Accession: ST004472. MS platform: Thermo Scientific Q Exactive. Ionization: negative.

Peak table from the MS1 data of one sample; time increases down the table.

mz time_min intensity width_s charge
136.891 2.93 6.4e5 3 -
410.221 2.93 4.3e5 3 1
135.045 2.93 4.0e5 6 -
224.027 2.93 3.1e5 4 -
381.242 2.93 2.7e5 3 -
790.537 2.93 2.4e5 4 1
881.516 2.93 1.8e5 4 1
395.244 2.93 1.5e5 4 -
788.521 2.93 1.4e5 2 -
263.128 2.93 1.3e5 5 -
381.192 2.93 1.2e5 3 -
267.160 2.93 1.2e5 7 -
421.309 2.93 1.2e5 5 -
258.116 2.93 1.0e5 2 -
491.265 2.93 9.6e4 2 -
409.254 2.93 9.2e4 4 -
342.228 2.93 8.4e4 3 -
766.538 2.94 5.9e5 4 1
327.181 2.94 2.4e5 9 -
407.256 2.94 2.3e5 4 -
135.894 2.94 2.2e5 3 -
437.267 2.94 2.1e5 5 -
365.015 2.94 2.0e5 3 -
365.473 2.94 1.9e5 3 -
130.066 2.94 1.5e5 6 -
271.155 2.94 1.5e5 7 -
411.239 2.94 1.4e5 7 -
357.148 2.94 1.2e5 3 -
267.113 2.94 1.2e5 5 -
285.170 2.94 1.2e5 5 -
388.156 2.94 1.2e5 2 -
427.031 2.94 1.1e5 2 -
833.517 2.94 1.1e5 3 -
297.170 2.94 1.0e5 5 -
345.146 2.94 9.5e4 2 -
136.016 2.94 8.8e4 2 -
171.066 2.94 8.4e4 3 -
762.507 2.94 7.4e5 4 1
192.066 2.94 5.6e5 4 -
764.521 2.94 4.4e5 3 1
738.507 2.94 4.0e5 4 1
225.007 2.94 2.5e5 20 -
365.466 2.94 2.2e5 3 -
271.625 2.94 1.8e5 5 -
166.062 2.94 1.8e5 7 -
436.215 2.94 1.4e5 5 -
408.184 2.94 1.3e5 5 -
408.259 2.94 1.2e5 2 -
901.542 2.94 1.1e5 4 -
346.259 2.94 1.1e5 4 -
736.491 2.94 9.4e4 3 -
379.261 2.94 9.1e4 2 -
139.076 2.94 8.8e4 2 -
403.234 2.94 8.6e4 3 -
337.215 2.95 4.5e5 4 1
325.165 2.95 1.4e5 5 -
183.102 2.95 1.4e5 10 -
282.252 2.95 1.3e5 7 -
303.137 2.95 1.3e5 4 -
189.066 2.95 9.9e4 3 -
207.139 2.95 9.6e4 4 -
861.546 2.95 8.9e4 4 -
101.060 2.95 3.8e5 66 -
217.061 2.95 2.2e5 3 -
300.025 2.95 2.1e5 4 -
194.057 2.95 1.6e5 4 -
301.023 2.95 1.6e5 4 -
113.061 2.95 1.5e5 7 -
573.327 2.95 1.2e5 5 -
200.050 2.95 1.2e5 21 -
141.092 2.95 9.2e4 11 -
289.165 2.95 7.9e4 3 -
160.043 2.96 5.8e5 6 -
331.142 2.96 4.1e5 4 2
353.013 2.96 2.2e5 4 -
365.024 2.96 1.8e5 4 -
206.082 2.96 1.7e5 5 -
401.040 2.96 1.2e5 3 -
687.577 2.96 1.1e5 3 -
229.155 2.96 1.0e5 5 -
369.228 2.96 8.7e4 3 -
403.189 2.96 8.6e4 5 -
451.213 2.96 8.4e4 4 -
199.133 2.96 8.3e4 7 -
311.295 2.96 8.3e4 17 -
301.121 2.96 1.5e5 3 -
425.276 2.96 1.4e5 4 -
99.045 2.96 1.3e5 7 -
332.150 2.96 1.3e5 4 -
189.113 2.96 1.2e5 10 -
890.587 2.96 1.2e5 5 -
399.679 2.96 1.0e5 3 -
400.180 2.96 1.0e5 2 -
243.123 2.96 8.7e4 11 -
325.202 2.96 8.2e4 6 -
235.181 2.96 7.9e4 5 -
917.537 2.97 1.3e5 6 -
342.133 2.97 1.2e5 2 -
305.160 2.97 1.1e5 5 -
620.335 2.97 1.1e5 4 -
